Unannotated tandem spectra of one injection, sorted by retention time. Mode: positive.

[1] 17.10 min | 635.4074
618.4206(87)
617.3994(36)
572.4178(28)
559.3533(33)
544.3789(33)
528.4033(18)
501.3047(19)
487.2882(18)
484.3552(100)
471.3447(71)
441.3306(36)
427.2319(33)
396.2747(25)
340.1952(45)
310.1796(19)
296.1707(48)
252.1387(21)
239.0973(21)

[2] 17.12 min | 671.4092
654.6912(6)
654.0133(9)
653.3923(64)
635.4162(11)
633.3430(13)
615.3558(100)
559.2944(5)
395.1877(5)
379.2160(19)
323.1434(7)
293.1931(6)
259.1144(16)
237.0280(9)

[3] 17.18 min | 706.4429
689.4551(100)
688.5035(10)
671.4349(22)
655.3746(14)
637.4017(12)
633.3314(8)
615.3293(7)
549.3358(5)
349.2940(5)
305.1935(9)
235.0276(7)
183.9943(14)

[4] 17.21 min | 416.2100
399.2322(12)
398.2199(70)
370.2176(6)
342.1410(5)
314.1719(8)
313.1233(8)
312.1546(12)
296.0740(27)
295.0734(16)
278.0547(6)
277.0324(5)
234.0694(7)
133.0285(5)
126.9720(9)
120.0242(64)
119.0372(100)

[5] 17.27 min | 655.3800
638.3954(79)
637.3547(100)
599.3564(16)
598.4094(10)
512.2274(51)
511.2461(94)
336.2353(19)
335.2249(41)
329.0965(22)
292.2023(29)
291.2179(60)
286.0686(12)
285.0656(53)
247.1893(11)
241.0482(15)
209.0443(14)
196.9985(20)
152.9617(44)

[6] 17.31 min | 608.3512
591.3030(44)
590.4684(6)
552.3242(11)
465.1555(100)
335.1976(13)
327.0282(7)
291.1629(26)
283.0247(30)
253.0622(6)
238.9822(5)
209.0387(9)
194.9758(5)
165.0282(9)
150.9235(20)

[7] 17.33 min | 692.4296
676.1455(6)
675.4114(100)
674.3727(40)
657.3888(24)
632.5435(8)
619.2775(88)
601.3571(15)
586.4609(4)
563.2825(25)
549.3110(8)
545.3951(8)
335.2476(8)
291.1412(14)
279.0685(6)
235.0495(9)
183.9825(33)

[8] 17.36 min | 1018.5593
1001.6396(29)
1000.7355(4)
833.5491(66)
777.4391(100)
549.3454(37)
493.2388(44)
265.1767(7)

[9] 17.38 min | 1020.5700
1007.5282(6)
1003.5377(49)
1002.6951(16)
985.6167(11)
984.7172(7)
977.7712(7)
835.5542(100)
834.6074(38)
833.7511(12)
779.3986(99)
778.4078(68)
551.4210(26)
550.3754(39)
549.3199(10)
495.3030(23)
494.3961(50)
493.2886(25)
265.1745(8)

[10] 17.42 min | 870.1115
853.5004(10)
852.8937(18)
514.0535(7)
496.0505(100)
339.9633(16)

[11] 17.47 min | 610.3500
593.3350(51)
592.3235(13)
467.1631(100)
466.2054(20)
465.1252(8)
355.0426(6)
335.2211(12)
329.0728(6)
292.1814(5)
291.1749(28)
285.0311(29)
283.0133(5)
253.0602(7)
240.9967(5)
209.0429(9)
165.0351(10)
152.9497(22)
150.9488(6)

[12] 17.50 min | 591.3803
574.4169(74)
573.4121(15)
528.3519(26)
515.3333(50)
500.3710(17)
485.3655(26)
484.3528(10)
457.2896(16)
443.2708(13)
440.3324(100)
427.2947(54)
383.2865(20)
380.2820(10)
334.2355(15)
296.1844(53)
283.0931(10)
252.1527(10)
239.1276(20)

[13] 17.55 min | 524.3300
506.3448(12)
505.3745(14)
185.0270(7)
184.0388(100)

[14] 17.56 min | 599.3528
581.2020(6)
543.2701(100)
437.2281(36)
395.2057(10)
347.1715(4)
323.1382(4)
221.0542(17)

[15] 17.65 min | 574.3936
557.3931(100)
556.5153(7)
431.2191(57)
417.2094(16)
335.2145(13)
305.2097(5)
291.1916(27)
253.0706(5)
249.0782(13)
235.0746(7)
209.0542(5)
184.0176(5)
165.0420(7)
161.0481(5)

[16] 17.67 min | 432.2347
415.1765(100)
414.2435(45)
413.2939(7)
397.2553(9)
396.2982(6)
386.1845(4)
377.1393(9)
376.2267(12)
362.2751(8)
361.2765(11)
345.2118(5)
344.0945(4)
322.8830(9)
320.8308(13)
299.3113(4)
288.3416(7)
173.0815(5)
129.0734(11)

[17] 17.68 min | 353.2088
336.2628(17)
335.2325(43)
325.2131(10)
315.1951(9)
297.1175(100)
283.0822(8)
269.1321(13)
241.0416(12)
227.0879(8)
175.0526(4)

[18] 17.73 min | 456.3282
439.2591(99)
438.3302(15)
421.2551(4)
386.2745(23)
385.2632(41)
382.1698(4)
377.2204(43)
353.1943(38)
350.3254(4)
333.2078(10)
316.1244(23)
315.1488(20)
313.1088(100)
288.2371(17)
271.1503(6)
270.2839(8)
251.0458(7)
227.0499(61)

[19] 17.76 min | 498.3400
480.9208(5)
480.3052(100)
479.3495(90)
478.3608(5)
441.1912(5)
186.0164(6)
185.0099(15)
184.0153(35)
104.0688(9)

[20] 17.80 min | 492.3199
475.2667(100)
474.3347(20)
457.3230(5)
436.2076(25)
435.2969(5)
419.2121(12)
351.3132(5)

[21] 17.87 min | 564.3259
547.2940(26)
421.1342(100)
335.1984(5)
291.1913(5)
283.0299(10)
209.0400(8)
150.9653(13)

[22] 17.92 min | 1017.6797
999.3281(7)
958.7882(4)
679.3714(8)
625.4233(36)
536.4052(9)
522.3312(100)
510.3856(5)
504.3666(10)
496.3165(92)
478.3299(16)

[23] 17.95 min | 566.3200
549.2737(26)
423.1465(100)
422.1708(7)
335.2068(5)
291.1934(5)
285.0457(10)
209.0523(8)
152.9316(11)

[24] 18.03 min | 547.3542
530.3611(42)
484.3095(29)
471.3045(100)
456.3202(8)
441.3245(72)
440.3419(8)
427.2504(11)
424.2797(17)
413.2383(18)
399.2217(13)
396.2774(43)
383.2642(27)
378.2175(25)
371.2460(7)
366.2496(10)
352.2466(9)
339.2311(10)
290.1739(8)

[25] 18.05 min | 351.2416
334.2587(9)
333.2176(49)
323.2076(6)
315.2071(66)
309.1754(4)
295.1449(100)
281.0909(15)

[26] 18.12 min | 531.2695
514.3754(26)
513.3735(72)
512.3595(11)
411.1882(36)
397.1971(19)
390.3204(100)
389.3200(90)
388.2179(12)
387.2171(46)
373.1764(15)
335.2392(8)
307.0978(25)
291.2114(8)
279.0901(7)
243.0704(11)
235.1163(25)
133.0235(12)
119.0560(14)

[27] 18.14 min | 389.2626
343.1976(11)
333.1201(10)
319.1353(9)
315.8329(6)
315.1812(100)
129.0331(24)

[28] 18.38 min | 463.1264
446.2956(5)
445.3104(31)
435.3630(10)
431.2909(10)
427.2684(15)
425.2693(8)
417.2476(13)
407.1954(26)
406.4796(4)
393.3133(5)
389.1722(100)
196.9868(10)

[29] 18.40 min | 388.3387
371.1820(14)
370.2410(4)
315.1618(13)
129.0092(100)

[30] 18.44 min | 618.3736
609.4054(10)
601.4085(100)
600.3839(39)
599.6682(9)
588.3548(7)
583.4331(13)
575.4036(9)
574.4647(9)
573.3964(16)
562.3214(8)
545.3140(7)
531.3635(12)
529.3406(7)
492.2197(7)
486.3938(8)
461.2429(8)
341.4199(6)
291.2125(9)

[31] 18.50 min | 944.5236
927.5347(72)
926.6493(92)
909.4628(37)
900.2914(24)
898.3670(10)
884.7793(13)
883.7522(13)
871.4888(10)
853.4293(18)
841.5865(10)
833.5179(94)
808.6311(31)
793.4241(50)
759.4446(20)
703.3942(53)
690.0034(14)
684.5577(16)
549.3991(100)

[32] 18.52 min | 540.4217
540.4186(100)
523.3732(24)
522.3978(80)
358.1687(21)
281.1179(19)
270.2993(4)
225.0637(7)

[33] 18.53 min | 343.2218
343.2206(100)
326.7568(9)
325.1974(50)
324.3661(2)
315.2194(37)
313.0632(2)
311.2773(3)
307.2271(9)
301.2540(4)
299.1569(4)
297.1990(5)
287.1688(26)
286.2581(5)
283.2283(3)
269.1987(4)
259.1695(3)
233.1789(4)
231.0621(4)

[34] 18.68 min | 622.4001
605.3512(24)
604.4529(10)
496.2979(8)
465.1311(43)
349.1962(7)
305.2810(12)
283.0136(12)
184.0046(100)
165.0110(5)
150.9306(9)

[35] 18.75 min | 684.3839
667.3694(100)
666.3458(13)
573.3224(19)
493.3145(4)
429.0706(20)
419.2195(7)
184.0060(11)

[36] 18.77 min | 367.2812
367.2788(100)
349.2645(20)
339.2213(7)
321.2594(9)
311.1554(24)
297.0997(7)
293.1923(15)
275.2278(12)
265.2191(70)
247.2060(25)
163.0967(7)
149.0930(10)
135.0544(13)
121.0433(10)
109.0705(9)
97.0912(6)
95.0948(13)
81.0767(7)

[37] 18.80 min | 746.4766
729.4448(27)
728.3187(12)
711.4448(37)
703.4631(8)
673.3375(28)
655.3900(32)
617.3160(63)
605.5531(100)
599.3036(30)
561.4249(5)
183.9937(77)

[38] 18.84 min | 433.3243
415.2729(26)
403.2672(18)
363.2044(66)
345.1703(6)
333.1996(100)

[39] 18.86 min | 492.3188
483.5916(5)
475.8773(7)
475.2762(100)
474.2768(22)
457.3322(6)
456.2766(10)
436.2032(33)
435.2968(6)
419.1957(7)
403.0629(6)

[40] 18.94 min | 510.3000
493.3216(20)
492.3564(89)
454.3258(5)
369.2635(100)
368.2604(18)
367.2747(21)
247.0396(12)
184.0275(34)

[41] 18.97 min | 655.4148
638.5887(8)
637.4502(100)
599.2923(34)
596.9981(4)
581.3073(8)
519.2432(5)
298.2320(6)
259.0777(17)
183.9637(10)

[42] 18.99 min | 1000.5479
983.6267(5)
982.8306(8)
965.4649(28)
833.4424(45)
793.4359(16)
759.4774(61)
741.4804(47)
569.3786(14)
549.3066(100)
475.2380(12)
457.2740(5)
265.1412(8)

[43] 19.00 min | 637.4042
637.4061(22)
259.1676(100)
219.1728(26)
203.1054(10)

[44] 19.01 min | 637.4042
581.3505(17)
259.1288(100)
203.1024(9)

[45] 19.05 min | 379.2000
362.2659(5)
361.2377(55)
360.2715(5)
351.1623(17)
347.1408(40)
346.1895(7)
344.1907(6)
343.1986(39)
337.3011(4)
333.2642(6)
323.1410(100)
319.2743(5)
196.0780(4)
195.1367(5)

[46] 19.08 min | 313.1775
295.1838(81)
285.2254(12)
281.2173(12)
277.1922(6)
271.1510(23)
269.3127(5)
268.3097(23)
267.1769(37)
257.0885(100)
255.2559(4)
253.1567(8)
243.1745(5)
239.1266(6)
229.1103(6)
205.0660(6)
203.0667(5)
201.0621(13)
173.1389(5)

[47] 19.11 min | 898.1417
880.9548(10)
542.0671(10)
524.0917(100)
339.9473(12)

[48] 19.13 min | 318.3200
299.3116(4)
108.0895(9)
107.0887(35)
106.0855(100)

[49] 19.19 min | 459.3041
442.3072(62)
441.3006(17)
413.2741(6)
403.1937(40)
396.2317(68)
383.2716(100)
367.2378(8)
366.2610(34)
353.2480(10)
339.1898(26)
336.1896(4)
325.1745(33)
311.1545(26)
308.1895(5)
292.1510(4)
290.0635(26)
264.1418(7)

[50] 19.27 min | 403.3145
385.2232(30)
347.1634(15)
333.2271(100)
321.2077(4)
315.1920(32)
303.1981(9)
251.1121(30)

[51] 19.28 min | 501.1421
431.3459(100)
385.3040(4)
349.2687(55)
304.2825(10)
303.2272(12)
233.1492(7)

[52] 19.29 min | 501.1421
484.2840(50)
483.3311(15)
482.4467(4)
465.2644(6)
445.2928(8)
431.3628(100)
349.2640(7)
304.2460(17)
288.2684(4)

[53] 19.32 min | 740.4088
723.3556(43)
722.4179(12)
705.3782(100)
704.5250(9)
681.4956(8)
667.4500(4)
599.5470(13)
573.3448(7)
475.2374(27)
291.2042(7)
173.0309(5)

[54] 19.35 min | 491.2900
473.2697(67)
455.3069(16)
447.2789(14)
435.2111(100)
417.2079(24)
399.1944(4)
239.1190(24)
221.0995(34)
193.1368(17)
183.0482(10)

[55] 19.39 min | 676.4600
659.4265(73)
658.4916(15)
641.4672(22)
603.3383(100)
602.3041(36)
585.3446(11)
564.2900(13)
563.3109(4)
547.2988(50)
546.3026(41)
545.2908(7)
183.9914(39)

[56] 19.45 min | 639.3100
583.2240(90)
582.3193(100)
581.3961(14)
527.2929(7)

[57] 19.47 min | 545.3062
528.3380(100)
527.2933(89)
517.3344(9)
489.2272(37)
485.3204(13)
471.2006(8)
433.0705(5)
323.2140(6)
309.1592(7)
253.0121(6)
235.0098(6)
209.0771(5)
183.0227(5)

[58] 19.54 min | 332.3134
315.2631(8)
314.2606(83)
313.2649(5)
296.2914(6)
284.2599(100)
276.1874(5)
270.2745(5)
122.0183(99)

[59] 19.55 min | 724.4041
707.4579(38)
706.4430(37)
690.4241(7)
689.3523(7)
688.3571(5)
681.5404(6)
675.5000(7)
665.4516(6)
637.3481(8)
626.5255(7)
600.5333(5)
457.2789(4)
364.2146(100)
361.2266(28)

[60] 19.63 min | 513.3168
504.6052(12)
496.3013(53)
495.3261(98)
494.3777(26)
477.2318(13)
469.2393(26)
467.2728(19)
457.2301(100)
453.3048(8)
439.2792(9)
421.2657(13)
415.1255(18)
399.1665(8)
341.1319(39)
265.1290(34)
209.0416(82)
191.0339(18)
134.9869(10)

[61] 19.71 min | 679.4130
662.4479(100)
661.3668(16)
649.4016(7)
623.3889(5)
619.4678(9)
538.4090(5)
184.0219(10)

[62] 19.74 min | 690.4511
681.6761(17)
673.3444(23)
672.3494(10)
655.4838(10)
617.2786(100)
599.4165(24)
561.2578(92)
543.3506(9)
505.2010(8)

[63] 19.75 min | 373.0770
327.2269(100)
303.2270(42)
245.1489(11)
233.1491(15)
221.1494(27)

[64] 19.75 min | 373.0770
356.0904(5)
355.2283(17)
327.2095(100)
317.1490(10)
303.2138(16)

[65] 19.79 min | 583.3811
527.2960(9)
527.1823(14)
219.1725(100)
163.1100(6)

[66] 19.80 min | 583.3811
566.3984(18)
565.2565(7)
527.2285(42)
526.1735(6)
523.3979(6)
219.1224(100)

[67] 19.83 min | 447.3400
431.1308(8)
430.3240(26)
429.3277(82)
417.2837(6)
411.3049(8)
401.2179(12)
391.2189(18)
360.2451(13)
359.2374(100)
348.2570(5)
347.2343(45)

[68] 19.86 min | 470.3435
470.3381(100)
453.2644(11)
452.3104(79)
432.2890(4)
426.3354(3)
415.1213(4)
414.1581(13)
316.2582(6)
298.2902(5)
288.1241(10)
270.2112(44)

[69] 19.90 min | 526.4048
509.3583(11)
508.3371(18)
471.1985(7)
470.1441(12)
385.2581(15)
345.1477(8)
344.1918(100)
326.1739(9)
267.1186(5)
211.0480(6)

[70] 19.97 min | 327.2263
310.1929(5)
309.1954(100)
308.2944(6)
299.1792(22)
291.2672(13)
285.1633(16)
284.2764(6)
283.1492(8)
281.1727(18)
271.1015(77)
257.2021(6)
253.2197(7)
250.9342(33)
245.2106(7)
243.2411(6)
215.2070(5)
211.1750(9)
135.0399(7)

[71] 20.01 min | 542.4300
525.3311(14)
524.4045(11)
523.4776(8)
494.4288(4)
493.4857(6)
367.1983(7)
360.1985(39)
359.2032(85)
358.2037(46)
283.1414(33)
282.1401(100)
281.1375(81)
197.0805(8)
196.0752(38)
195.0780(53)
151.0658(4)
149.0986(5)

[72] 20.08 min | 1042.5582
1025.5836(10)
927.5013(6)
909.4669(7)
857.4968(30)
777.4281(100)
573.3294(20)
493.2637(51)
289.1579(17)

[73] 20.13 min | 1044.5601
1027.7535(20)
1026.9012(24)
1009.6503(7)
929.4920(7)
911.6016(9)
859.5483(43)
858.5377(8)
779.3881(100)
778.4103(52)
777.4511(15)
575.3620(11)
574.3330(9)
573.4220(8)
495.2770(16)
494.2321(46)
493.3067(22)
290.0957(7)
289.1627(20)

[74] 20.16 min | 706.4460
689.4406(42)
688.3323(28)
671.4459(16)
670.4312(8)
646.5038(4)
633.2916(17)
615.2578(9)
577.2791(79)
565.3716(5)
559.3195(19)
521.2702(14)
349.3062(4)
183.9951(100)

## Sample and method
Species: Homo sapiens
MS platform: LTQ Orbitrap Velos
Preparation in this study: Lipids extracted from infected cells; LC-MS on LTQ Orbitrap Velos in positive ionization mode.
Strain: 2B4
Treatment: mock infection
Method: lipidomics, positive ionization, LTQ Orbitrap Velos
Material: cells
Dose: MOI 5
Time: 36 h post-infection
Data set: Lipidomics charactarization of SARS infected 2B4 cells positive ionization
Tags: proteomics
